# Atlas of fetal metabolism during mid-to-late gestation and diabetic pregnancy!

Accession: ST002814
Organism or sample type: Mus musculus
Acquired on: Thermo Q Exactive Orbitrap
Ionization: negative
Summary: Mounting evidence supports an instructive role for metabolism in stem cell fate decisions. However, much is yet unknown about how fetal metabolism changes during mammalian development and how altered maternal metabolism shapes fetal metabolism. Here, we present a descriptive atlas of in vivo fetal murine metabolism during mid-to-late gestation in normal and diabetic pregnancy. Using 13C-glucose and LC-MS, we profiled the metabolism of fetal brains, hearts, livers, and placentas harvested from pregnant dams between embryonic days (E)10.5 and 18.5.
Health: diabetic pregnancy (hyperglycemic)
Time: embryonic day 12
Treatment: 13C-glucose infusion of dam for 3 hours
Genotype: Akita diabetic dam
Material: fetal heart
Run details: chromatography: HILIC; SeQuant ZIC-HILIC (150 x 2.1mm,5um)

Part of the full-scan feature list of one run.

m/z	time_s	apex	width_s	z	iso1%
121.0504	1360	9.5e3	24	-	-
248.9264	1360	9.4e3	163	-	-
162.0659	1360	9.2e3	14	-	-
330.0078	1360	9.1e3	148	-	-
150.0293	1360	8.7e3	38	-	-
141.0290	1360	8.4e3	79	-	-
153.0291	1360	7.6e3	41	-	-
106.0395	1364	1.2e5	40	-	-
206.9485	1364	7.5e4	225	-	-
162.9587	1364	6.1e4	44	-	-
83.0235	1364	4.7e4	54	-	-
294.9022	1364	4.3e4	47	-	-
132.0551	1364	2.6e4	33	-	-
121.0391	1364	2.5e4	275	-	-
312.9132	1364	2.0e4	54	-	-
97.0391	1364	1.9e4	109	-	-
163.0610	1364	1.6e4	162	-	-
150.0656	1364	1.4e4	27	-	-
92.0239	1364	1.3e4	96	-	-
124.0500	1364	1.3e4	61	-	-
175.0608	1364	1.2e4	117	-	-
120.0551	1364	1.2e4	47	-	-
118.0395	1364	1.1e4	189	-	-
91.0291	1364	1.1e4	265	-	-
189.0765	1364	9.2e3	44	-	-
138.0657	1364	8.8e3	92	-	-
100.0024	1364	8.8e3	187	-	-
107.0347	1367	1.8e4	23	-	-
347.9862	1367	9.4e3	30	-	-
325.1829	1371	2.0e5	23	1	21
194.9045	1371	1.2e5	23	-	-
339.1984	1371	8.9e4	23	1	23
314.8847	1371	3.7e4	54	-	-
117.9271	1371	3.3e4	23	-	-
334.8946	1371	2.3e4	47	-	-
195.9046	1371	1.8e4	16	-	-
114.9325	1371	1.4e4	26	-	-
447.9940	1371	1.3e4	179	-	-
234.1488	1371	1.1e4	16	-	-
130.0395	1371	1.0e4	14	-	-
469.9760	1371	9.0e3	20	-	-
334.0177	1371	7.8e3	61	-	-
460.8408	1371	7.3e3	27	-	-
492.8690	1374	9.7e4	16	-	-
297.1518	1374	9.5e4	19	1	15
328.9237	1374	7.6e4	41	1	18
235.1202	1374	7.3e4	23	-	-
488.8751	1374	5.6e4	20	-	-
494.8660	1374	3.9e4	16	-	-
292.1908	1374	3.9e4	23	-	-
406.9006	1374	3.8e4	30	1	21
354.8771	1374	3.3e4	30	-	-
316.9060	1374	2.3e4	19	-	-
182.9454	1374	2.3e4	41	-	-
376.8590	1374	2.0e4	47	-	-
336.8664	1374	1.6e4	33	-	-
428.8715	1374	1.6e4	16	-	-
166.0450	1374	1.5e4	40	-	-
253.1435	1374	1.5e4	23	-	-
235.1328	1374	1.1e4	23	-	-
307.9940	1374	1.1e4	186	-	-
115.0497	1374	1.0e4	374	-	-
252.0314	1374	8.5e3	119	-	-
118.9026	1374	7.2e3	41	-	-
172.9564	1377	1.7e5	40	-	-
490.8719	1377	1.1e5	20	-	-
189.1302	1377	6.6e4	23	-	-
377.9814	1377	4.3e4	62	-	-
247.1805	1377	3.5e4	16	-	-
226.1799	1377	3.4e4	37	-	-
182.9789	1377	3.1e4	33	-	-
318.9033	1377	3.0e4	16	-	-
221.1534	1377	2.7e4	19	-	-
361.2584	1377	2.0e4	20	-	-
236.1645	1377	1.8e4	23	-	-
166.0601	1377	1.8e4	81	-	-
308.0563	1377	1.8e4	215	-	-
143.9140	1377	1.7e4	40	-	-
276.1956	1377	1.7e4	16	-	-
332.8952	1377	1.7e4	27	-	-
173.9561	1377	1.7e4	37	-	-
207.0106	1377	1.6e4	19	-	-
148.9509	1377	1.6e4	16	-	-
286.0122	1377	1.4e4	210	-	-
248.1645	1377	1.3e4	20	-	-
444.1967	1377	1.2e4	66	-	-
525.9712	1377	1.1e4	16	-	-
257.2385	1377	1.1e4	16	-	-
176.8421	1377	1.1e4	13	-	-
125.0228	1377	1.0e4	246	-	-
350.8685	1377	1.0e4	47	-	-
547.9530	1377	1.0e4	20	-	-
96.9832	1377	9.7e3	187	-	-
184.9256	1377	8.2e3	16	-	-
235.1804	1380	1.2e5	20	1	14
105.9344	1380	2.9e4	33	-	-
160.0752	1380	2.7e4	20	-	-
336.3258	1380	2.7e4	23	-	-
133.0642	1380	2.3e4	16	-	-
154.9456	1380	2.2e4	40	-	-
